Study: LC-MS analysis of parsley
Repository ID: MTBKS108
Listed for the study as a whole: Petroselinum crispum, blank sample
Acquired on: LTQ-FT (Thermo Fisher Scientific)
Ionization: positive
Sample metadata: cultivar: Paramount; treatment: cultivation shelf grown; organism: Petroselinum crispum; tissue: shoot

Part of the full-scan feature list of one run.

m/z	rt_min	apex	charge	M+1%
520.7129	76.14	3.1e4	-	-
439.3308	76.18	1.4e5	1	29
146.0962	76.18	4.6e4	-	-
747.0937	76.18	4.5e4	-	-
163.1224	76.18	3.1e4	-	-
677.0188	76.18	3.0e4	-	-
967.4279	76.24	5.4e4	-	-
560.7557	76.24	2.7e4	-	-
715.2728	76.40	1.4e5	1	50
186.1850	76.75	1.4e5	1	14
327.0077	76.75	3.9e4	-	-
227.2118	76.75	3.7e4	-	-
329.0047	76.75	3.6e4	-	-
545.2508	76.88	1.1e5	1	32
1127.6184	76.88	2.2e4	-	-
529.2770	76.94	1.2e5	1	33
983.3086	76.94	8.4e4	-	-
511.1356	76.94	7.8e4	1	26
495.1612	76.94	7.5e4	1	30
373.1278	76.94	5.8e4	-	-
490.2074	76.94	5.4e4	-	-
391.1385	76.94	2.6e4	-	-
524.3215	77.01	7.2e4	1	25
335.2189	77.16	2.2e4	-	-
327.2707	77.31	4.7e4	-	-
778.5386	77.38	3.0e4	-	-
679.3897	77.44	1.5e5	1	40
696.4152	77.44	8.0e4	1	42
545.3845	77.44	4.4e4	-	-
520.2659	77.44	3.3e4	-	-
673.2259	77.44	2.7e4	-	-
489.3092	77.50	1.8e5	1	26
471.2945	77.50	1.6e5	1	29
506.3320	77.50	1.5e5	1	30
327.2550	77.50	9.0e4	-	-
527.2614	77.50	6.1e4	-	-
511.2866	77.50	5.0e4	-	-
701.3714	77.50	2.3e4	-	-
583.2550	77.57	5.3e4	-	-
261.1118	77.57	3.4e4	-	-
517.3421	77.57	2.8e4	-	-
1072.0965	77.57	2.6e4	-	-
750.2096	77.63	2.7e4	-	-
194.0936	77.70	2.6e4	-	-
1116.5522	77.88	6.6e4	-	-
964.8272	77.88	5.1e4	-	-
614.7372	77.88	4.1e4	-	-
750.2024	77.88	3.5e4	-	-
959.6849	77.88	3.5e4	-	-
490.2809	77.88	2.7e4	-	-
1122.3533	77.88	2.5e4	-	-
1116.2985	77.93	8.7e4	-	-
1112.2982	77.93	7.3e4	-	-
1112.0557	77.93	6.4e4	2	88
1116.7918	77.93	4.9e4	-	-
843.0966	77.93	4.3e4	-	-
561.1993	77.93	3.5e4	-	-
967.4197	77.93	3.4e4	-	-
1117.0528	77.93	3.4e4	-	-
675.7546	78.11	2.3e4	-	-
562.0701	78.11	2.2e4	-	-
836.5043	78.24	2.3e5	1	52
955.5777	78.24	1.7e5	-	-
397.1771	78.24	8.9e4	-	-
376.2474	78.24	3.7e4	-	-
1120.6222	78.24	3.2e4	-	-
357.2054	78.24	3.1e4	-	-
677.0124	78.24	2.3e4	-	-
381.2033	78.30	2.2e5	1	23
739.4156	78.30	1.5e5	1	50
755.3882	78.30	3.1e4	-	-
771.3539	78.30	3.0e4	-	-
966.1083	78.30	2.6e4	-	-
520.7136	78.30	2.3e4	-	-
379.1877	78.37	2.8e4	-	-
1124.1280	78.37	2.3e4	-	-
778.5399	78.37	2.2e4	-	-
615.4040	78.43	3.6e4	-	-
485.2869	78.50	8.5e4	1	29
440.2771	78.50	5.1e4	-	-
232.1694	78.66	3.2e4	-	-
435.2732	78.71	5.3e4	-	-
1072.3510	78.78	2.6e4	-	-
404.2093	78.89	4.0e4	-	-
178.0861	78.89	2.9e4	-	-
959.6728	78.94	3.5e4	-	-
175.1115	78.94	2.4e4	-	-
475.3261	78.99	7.5e4	-	-
295.2266	78.99	4.4e4	-	-
677.3705	79.05	1.6e5	1	36
693.3440	79.05	1.6e5	1	33
493.3368	79.05	1.5e5	1	23
331.2836	79.05	1.1e5	-	-
677.0248	79.05	2.9e4	-	-
313.2732	79.05	2.5e4	-	-
283.2056	79.05	2.2e4	-	-
342.3361	79.34	4.7e4	-	-
381.2430	79.41	2.2e4	-	-
633.4140	79.48	3.0e4	-	-
358.3676	79.55	4.1e4	-	-
337.2733	79.61	8.5e4	1	19
573.1742	79.77	6.4e4	-	-
967.4140	79.92	3.8e4	-	-
750.2053	79.92	3.3e4	-	-
962.2478	79.99	4.8e4	-	-
561.1956	79.99	3.9e4	-	-
560.3221	79.99	2.7e4	-	-
275.2113	80.05	1.2e5	1	18
467.3627	80.05	7.7e4	-	-
673.2188	80.05	3.0e4	-	-
520.3363	80.05	2.5e4	-	-
374.3615	80.11	6.0e4	-	-
617.4187	80.11	5.1e4	1	39
634.4200	80.11	4.4e4	-	-
1120.6047	80.11	2.5e4	-	-
374.2318	80.31	4.1e4	-	-
1072.0987	80.45	2.4e4	-	-
532.3479	80.62	2.1e5	1	30
515.3213	80.62	1.8e5	1	29
353.2680	80.62	1.5e5	1	17
553.2767	80.62	1.2e5	1	32
537.3034	80.62	8.5e4	1	32
327.2319	80.62	2.9e4	-	-
261.2209	80.62	2.3e4	-	-
469.3162	80.79	2.3e4	-	-
200.2007	80.90	2.2e5	1	13
672.4163	80.90	1.9e5	1	33
677.3716	80.90	7.9e4	-	-
493.3373	80.90	5.2e4	1	36
331.2842	80.90	3.3e4	-	-
241.2275	80.90	2.4e4	-	-
1124.1036	80.90	2.3e4	-	-
693.3434	80.95	8.1e4	1	39
1039.6740	81.42	1.1e5	-	-
1072.1073	81.42	2.4e4	-	-
598.3171	81.51	9.7e4	-	-
184.0731	81.51	4.5e4	-	-
832.6242	81.59	1.4e5	1	57
517.7178	81.59	5.1e4	-	-
562.0720	81.59	3.7e4	-	-
627.2770	81.59	2.7e4	-	-
779.5482	81.59	2.3e4	-	-
518.0907	81.59	2.2e4	-	-
1124.1054	81.68	4.9e4	-	-
516.9735	81.68	3.9e4	-	-
565.1559	81.68	2.9e4	-	-
204.1017	81.75	1.8e5	-	-
651.1548	81.75	1.5e5	1	38
341.2503	81.75	1.2e5	1	20
353.2671	81.75	5.3e4	-	-
345.2815	81.75	4.3e4	-	-
614.7398	81.75	3.9e4	-	-
747.0953	81.75	3.5e4	-	-
328.2741	81.75	2.9e4	-	-
325.2553	81.75	2.5e4	-	-
271.0601	81.75	2.3e4	-	-
343.2659	81.81	7.0e4	-	-
430.3882	81.81	6.0e4	-	-
964.8181	81.81	5.9e4	-	-
778.5354	81.81	5.7e4	1	46
515.3228	81.81	5.3e4	-	-
324.2068	81.81	5.2e4	-	-
617.4189	81.81	4.7e4	1	40
750.2030	81.81	4.7e4	-	-
359.2606	81.81	4.3e4	-	-
673.2220	81.81	2.9e4	-	-
560.3217	81.81	2.9e4	-	-
1072.3439	81.81	2.7e4	-	-
323.1269	81.89	7.6e4	-	-
681.1636	81.89	2.7e4	-	-
633.4146	81.97	1.3e5	1	61
491.3515	81.97	8.7e4	-	-
599.4102	81.97	7.6e4	1	49
615.4053	81.97	3.8e4	-	-
376.2478	81.97	3.0e4	-	-
616.4070	81.97	2.9e4	-	-
246.1850	82.14	1.3e5	-	-
482.3238	82.14	1.2e5	1	24
784.4281	82.24	7.3e4	1	50
657.3837	82.32	4.7e4	-	-
203.0337	82.46	8.0e4	-	-
271.0963	82.53	1.6e5	1	21
887.4906	82.53	1.3e5	1	59
244.0601	82.53	3.7e4	-	-
629.3875	82.53	3.3e4	-	-
1122.3679	82.53	2.8e4	-	-
882.5344	82.60	2.0e5	1	60
919.4261	82.60	1.0e5	-	-
269.2107	82.60	7.2e4	-	-
921.4378	82.60	5.8e4	-	-
967.4155	82.60	4.8e4	-	-
844.4297	82.60	3.3e4	-	-
1124.1135	82.60	3.0e4	-	-
528.2120	82.60	3.0e4	-	-
612.6460	82.60	2.9e4	-	-
206.0813	82.60	2.7e4	-	-
859.4013	82.68	2.2e5	1	52
858.3999	82.68	1.2e5	-	-
390.2633	82.68	8.7e4	-	-
827.4698	82.68	8.3e4	1	67
205.1585	82.68	5.9e4	-	-
369.2060	82.68	5.1e4	-	-
519.2125	82.68	4.8e4	-	-
427.2099	82.68	3.7e4	-	-
1120.6280	82.68	3.4e4	-	-
1127.6318	82.68	3.2e4	-	-
427.1539	82.68	2.6e4	-	-
411.1927	82.75	1.4e5	-	-
371.2212	82.75	1.3e5	1	38
353.2108	82.75	8.5e4	-	-
614.3153	82.75	7.6e4	-	-
257.1533	82.75	6.1e4	-	-
843.4383	82.75	5.6e4	-	-
835.3610	82.75	5.2e4	-	-
762.4938	82.75	5.1e4	-	-
837.3679	82.75	5.0e4	-	-
964.8234	82.75	4.9e4	-	-
387.2156	82.75	4.2e4	-	-
677.0260	82.75	3.4e4	-	-
561.1990	82.75	3.0e4	-	-
610.5643	82.75	2.6e4	-	-
520.7156	82.75	2.3e4	-	-
392.2105	82.75	2.3e4	-	-
952.5915	82.83	1.7e5	-	-
393.2027	82.83	6.2e4	-	-
287.2115	82.83	4.1e4	-	-
394.2099	82.83	4.0e4	-	-
518.8355	82.83	2.6e4	-	-
481.1344	82.90	2.6e4	-	-
293.2110	82.90	2.5e4	-	-
962.2394	83.04	4.4e4	-	-
558.2950	83.11	7.1e4	-	-
542.3216	83.11	5.5e4	-	-
832.6242	83.11	5.4e4	-	-
535.1950	83.11	5.2e4	-	-
539.3130	83.11	3.9e4	-	-
547.2989	83.11	2.7e4	-	-
614.7412	83.18	3.6e4	-	-
953.5988	83.31	6.9e4	-	-
967.4304	83.39	3.0e4	-	-
562.0729	83.39	2.7e4	-	-
450.2858	83.46	1.5e5	1	27
455.2404	83.46	1.5e5	1	26
277.2161	83.46	8.3e4	-	-
251.2003	83.46	7.7e4	-	-
553.4254	83.46	6.1e4	-	-
269.2111	83.46	3.3e4	-	-
973.6262	83.53	4.2e4	-	-
675.7518	83.53	2.3e4	-	-
886.5444	83.59	2.1e5	1	55
213.1485	83.59	2.4e4	-	-
313.2734	83.64	9.9e4	-	-
964.8258	83.64	3.8e4	-	-
436.2818	83.64	3.5e4	-	-
967.4165	83.64	2.6e4	-	-
1120.6194	83.72	2.8e4	-	-
312.3623	83.97	5.0e4	-	-
443.3007	84.05	6.6e4	-	-
522.2823	84.13	1.5e5	1	24
565.1474	84.13	1.1e5	1	28
449.2659	84.13	6.6e4	1	30
544.2168	84.13	6.6e4	-	-
549.1720	84.13	4.9e4	-	-
293.2108	84.13	4.5e4	-	-
337.2734	84.23	4.4e4	1	20
311.2214	84.23	3.0e4	-	-
714.4411	84.28	1.2e5	1	39
679.4031	84.28	1.1e5	-	-
735.3709	84.28	9.6e4	1	39
719.3963	84.28	8.4e4	1	37
517.3516	84.28	7.1e4	-	-
678.4329	84.35	3.5e4	-	-
480.3077	84.51	8.4e4	-	-
860.5015	84.76	2.2e4	-	-
1134.9931	84.76	2.2e4	-	-
617.4168	84.97	2.8e4	-	-
814.5308	85.09	4.5e4	1	41
248.2006	85.09	3.8e4	-	-
813.4630	85.43	4.8e4	-	-
848.4925	85.43	4.1e4	-	-
869.4262	85.43	3.4e4	-	-
848.5046	85.49	4.5e4	-	-
853.4531	85.49	3.0e4	-	-
814.5357	85.62	4.6e4	-	-
835.4582	85.62	3.9e4	1	64
819.4864	85.62	3.4e4	-	-
343.2264	85.68	3.8e4	-	-
534.3640	85.75	8.0e4	-	-
517.3367	85.75	6.6e4	-	-
499.3259	85.75	6.4e4	-	-
555.2925	85.75	5.9e4	-	-
355.2837	85.75	3.9e4	-	-
539.3213	85.75	3.8e4	-	-
289.2269	85.81	3.1e4	-	-
614.3288	85.89	5.4e4	-	-
962.2545	85.89	3.0e4	-	-
561.1957	85.89	2.7e4	-	-
860.5053	85.89	2.7e4	-	-
677.0220	85.89	2.6e4	-	-
673.2193	85.89	2.5e4	-	-
274.0706	85.97	3.6e4	-	-
218.0208	85.97	3.6e4	-	-
232.0364	85.97	3.1e4	-	-
601.2070	86.04	4.7e4	-	-
339.0629	86.04	3.9e4	-	-
618.2322	86.04	3.6e4	-	-
959.6854	86.04	2.7e4	-	-
258.0396	86.04	2.5e4	-	-
480.3078	86.11	2.1e5	1	25
964.8238	86.11	2.9e4	-	-
1120.6135	86.11	2.7e4	-	-
848.4958	86.19	4.3e4	-	-
813.4645	86.19	4.1e4	-	-
644.4020	86.19	2.4e4	-	-
609.2731	86.25	2.6e4	-	-
869.4209	86.25	2.4e4	-	-
333.2038	86.33	2.7e4	-	-
658.4072	86.41	1.3e5	1	29
193.0857	86.50	3.1e4	-	-
343.2270	86.50	2.3e4	-	-
860.5007	86.65	2.5e4	-	-
475.2971	86.71	2.4e4	-	-
496.3393	86.84	1.1e5	1	25
517.7183	86.84	7.5e4	-	-
1124.1012	86.84	4.5e4	-	-
652.1593	86.84	3.1e4	-	-
518.4617	86.84	3.0e4	-	-
312.1220	86.91	4.4e4	-	-
561.6546	86.91	3.2e4	-	-
315.1928	86.91	2.3e4	-	-
911.3685	86.97	1.6e5	1	57
568.1453	86.97	1.6e5	2	62
351.5199	86.97	9.4e4	2	36
293.2107	86.97	8.6e4	-	-
962.2450	86.97	8.3e4	-	-
453.6129	86.97	7.7e4	2	65
738.5061	86.97	7.6e4	-	-
562.0734	86.97	7.3e4	-	-
519.2123	86.97	6.9e4	-	-
750.2038	86.97	6.2e4	-	-
552.1699	86.97	5.7e4	-	-
675.7491	86.97	4.7e4	-	-
677.0213	86.97	4.5e4	-	-
275.1997	86.97	4.4e4	-	-
612.6484	86.97	3.7e4	-	-
214.2161	86.97	3.4e4	-	-
843.0949	87.04	7.8e4	-	-
964.8234	87.04	7.0e4	-	-
562.9524	87.04	6.4e4	-	-
614.7402	87.04	5.9e4	-	-
959.6757	87.04	4.3e4	-	-
563.8346	87.04	4.3e4	-	-
560.3238	87.04	3.7e4	-	-
284.2008	87.11	5.2e4	-	-
739.5105	87.23	3.8e4	-	-
636.4377	87.42	5.5e4	1	45
652.1600	87.54	2.9e4	-	-
733.3582	87.76	4.8e4	-	-
712.4237	87.76	2.4e4	-	-
717.3779	87.76	2.3e4	-	-
357.2425	87.90	6.3e4	-	-
557.4565	87.99	1.2e5	1	35
279.2316	87.99	7.7e4	-	-
647.3952	87.99	3.3e4	-	-
561.1937	88.08	2.6e4	-	-
523.2319	88.14	6.5e4	-	-
580.3233	88.14	5.6e4	1	43
596.3166	88.14	2.8e4	-	-
546.3190	88.21	1.5e5	1	29
733.5162	88.28	7.6e4	1	56
614.3073	88.35	4.6e4	-	-
327.0778	88.41	6.5e4	-	-
614.2961	88.54	4.1e4	-	-
391.2633	88.58	4.8e4	1	35
373.2526	88.58	2.7e4	-	-
324.2070	88.58	2.6e4	-	-
720.4803	88.76	2.5e4	-	-
663.3703	88.82	1.8e5	1	35
605.3685	88.82	8.4e4	1	38
277.1434	88.82	6.9e4	-	-
461.3243	88.82	3.6e4	-	-
623.3794	88.88	1.8e5	1	34
506.3237	89.05	1.2e5	1	24
461.2896	89.12	2.4e4	-	-
262.2163	89.20	4.5e4	-	-
669.4194	89.20	3.3e4	-	-
964.8258	89.30	3.9e4	-	-
612.6448	89.30	2.9e4	-	-
1120.6019	89.30	2.6e4	-	-
808.6235	89.39	1.1e5	1	53
445.3160	89.39	3.5e4	-	-
750.2059	89.39	3.3e4	-	-
1124.1086	89.39	2.6e4	-	-
534.2959	89.48	8.2e4	1	23
518.3224	89.48	4.6e4	-	-
574.3173	89.48	4.0e4	-	-
633.4147	89.48	3.0e4	-	-
959.6808	89.48	2.6e4	-	-
546.3198	89.91	2.8e4	-	-
398.2302	90.26	4.4e4	-	-
